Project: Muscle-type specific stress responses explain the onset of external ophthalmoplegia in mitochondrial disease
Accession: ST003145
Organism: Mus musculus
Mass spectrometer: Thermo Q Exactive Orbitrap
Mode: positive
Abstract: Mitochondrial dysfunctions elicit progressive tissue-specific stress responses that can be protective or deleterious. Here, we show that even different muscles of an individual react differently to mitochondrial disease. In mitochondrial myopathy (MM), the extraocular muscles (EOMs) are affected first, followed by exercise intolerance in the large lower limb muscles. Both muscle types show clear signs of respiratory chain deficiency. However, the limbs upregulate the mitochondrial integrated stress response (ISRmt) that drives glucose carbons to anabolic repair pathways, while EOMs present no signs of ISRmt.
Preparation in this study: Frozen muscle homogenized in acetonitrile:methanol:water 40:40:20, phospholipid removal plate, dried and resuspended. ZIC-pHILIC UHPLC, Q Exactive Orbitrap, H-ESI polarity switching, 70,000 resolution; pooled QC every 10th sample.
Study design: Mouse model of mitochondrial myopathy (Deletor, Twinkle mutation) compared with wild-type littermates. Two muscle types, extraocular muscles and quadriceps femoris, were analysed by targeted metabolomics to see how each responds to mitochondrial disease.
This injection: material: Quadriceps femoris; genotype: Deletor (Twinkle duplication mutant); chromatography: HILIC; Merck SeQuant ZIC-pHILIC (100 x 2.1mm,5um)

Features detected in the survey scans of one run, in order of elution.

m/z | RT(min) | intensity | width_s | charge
231.117 | 20.46 | 1.2e5 | 23 | -
123.055 | 20.52 | 1.7e6 | 139 | -
327.008 | 20.52 | 3.4e5 | 20 | 1
60.064 | 20.52 | 3.2e5 | 38 | -
122.006 | 20.52 | 1.2e5 | 26 | -
428.276 | 20.52 | 1.0e5 | 21 | 1
115.123 | 20.54 | 2.7e5 | 29 | -
350.327 | 20.54 | 1.7e5 | 17 | 1
331.002 | 20.54 | 1.2e5 | 17 | -
143.155 | 20.54 | 1.1e5 | 45 | -
149.024 | 20.56 | 5.3e5 | 16 | 1
60.058 | 20.56 | 1.0e5 | 39 | -
177.055 | 20.58 | 1.6e5 | 16 | -
223.097 | 20.58 | 1.3e5 | 13 | -
83.060 | 20.60 | 1.3e6 | 13 | -
279.159 | 20.60 | 3.9e5 | 16 | 1
371.316 | 20.60 | 1.4e5 | 26 | -
436.342 | 20.60 | 1.2e5 | 14 | -
391.285 | 20.62 | 2.1e5 | 17 | 1
516.427 | 20.62 | 1.8e5 | 13 | 1
111.092 | 20.62 | 1.5e5 | 28 | -
203.223 | 20.64 | 1.7e5 | 20 | -
419.316 | 20.64 | 1.6e5 | 19 | -
544.458 | 20.64 | 1.3e5 | 13 | -
149.060 | 20.64 | 1.1e5 | 16 | -
228.232 | 20.66 | 1.6e5 | 24 | 1
142.948 | 20.66 | 1.4e5 | 35 | -
400.245 | 20.66 | 1.1e5 | 23 | -
237.196 | 20.66 | 1.1e5 | 22 | -
83.060 | 20.72 | 1.7e6 | 7 | -
200.201 | 20.72 | 1.1e5 | 16 | -
256.264 | 20.73 | 1.5e5 | 16 | 1
104.071 | 20.75 | 8.5e5 | 10 | -
113.107 | 20.75 | 3.2e5 | 23 | -
184.181 | 20.80 | 1.3e5 | 35 | -
82.053 | 20.82 | 6.7e5 | 11 | -
164.930 | 20.82 | 1.2e5 | 34 | -
122.097 | 20.82 | 1.1e5 | 17 | -
181.170 | 20.88 | 1.5e5 | 14 | -
158.097 | 20.88 | 1.0e5 | 20 | -
202.180 | 21.00 | 9.0e5 | 46 | -
104.071 | 21.00 | 7.7e5 | 6 | -
82.053 | 21.04 | 9.5e5 | 13 | -
64.016 | 21.16 | 3.7e5 | 32 | -
83.060 | 21.20 | 2.3e6 | 7 | -
227.064 | 21.20 | 2.1e5 | 16 | -
104.071 | 21.32 | 1.0e6 | 19 | -
178.986 | 21.34 | 1.2e5 | 86 | 1
64.016 | 21.36 | 4.8e5 | 22 | -
81.045 | 21.38 | 6.8e5 | 13 | -
193.002 | 21.40 | 2.2e5 | 51 | -
139.988 | 21.40 | 1.9e5 | 35 | -
82.053 | 21.46 | 1.5e6 | 43 | -
104.071 | 21.46 | 1.1e6 | 10 | -
131.118 | 21.46 | 1.8e5 | 169 | -
104.071 | 21.58 | 8.9e5 | 6 | -
104.071 | 21.80 | 9.1e5 | 18 | -
81.045 | 21.80 | 6.4e5 | 24 | -
74.071 | 21.82 | 3.7e5 | 27 | -
64.016 | 21.84 | 5.1e5 | 13 | -
82.053 | 21.96 | 1.9e6 | 35 | 1
104.071 | 21.96 | 1.1e6 | 7 | -
81.045 | 21.96 | 8.2e5 | 22 | -
138.066 | 21.96 | 3.8e5 | 86 | -
104.071 | 22.06 | 9.8e5 | 63 | -
59.061 | 22.08 | 2.7e6 | 29 | -
59.061 | 22.28 | 2.1e6 | 6 | -
114.066 | 22.42 | 2.5e6 | 27 | -
59.061 | 22.42 | 2.2e6 | 17 | -
81.045 | 22.42 | 6.8e5 | 18 | -
59.061 | 22.60 | 2.1e6 | 10 | -
82.053 | 22.62 | 1.8e6 | 19 | -
64.016 | 22.64 | 9.6e5 | 66 | -
104.107 | 22.64 | 1.0e5 | 5 | -
74.097 | 22.70 | 2.7e6 | 10 | -
81.045 | 22.70 | 7.5e5 | 29 | -
114.066 | 22.72 | 2.4e6 | 35 | -
61.040 | 22.72 | 1.3e6 | 124 | -
59.061 | 22.87 | 1.8e6 | 8 | -
74.097 | 22.99 | 2.5e6 | 19 | -
59.061 | 22.99 | 1.7e6 | 12 | -
74.097 | 23.07 | 2.4e6 | 13 | -
128.954 | 23.11 | 1.1e6 | 61 | -
114.066 | 23.23 | 2.1e6 | 7 | -
74.097 | 23.25 | 2.4e6 | 6 | -
81.045 | 23.25 | 6.9e5 | 17 | -
104.071 | 23.29 | 9.6e5 | 14 | -
74.097 | 23.31 | 2.3e6 | 6 | -
59.061 | 23.31 | 1.5e6 | 10 | -
82.053 | 23.33 | 1.8e6 | 18 | -
104.071 | 23.43 | 8.7e5 | 5 | -
104.071 | 23.57 | 9.0e5 | 17 | -
74.097 | 23.59 | 2.4e6 | 7 | -
81.045 | 23.59 | 6.9e5 | 22 | -
74.097 | 23.77 | 2.2e6 | 5 | -
64.016 | 23.79 | 1.0e6 | 40 | -
62.982 | 23.79 | 8.2e5 | 43 | -
114.066 | 23.81 | 2.1e6 | 17 | -
81.045 | 23.83 | 7.4e5 | 11 | -
82.053 | 23.89 | 1.6e6 | 7 | -
83.061 | 23.93 | 2.7e6 | 10 | -
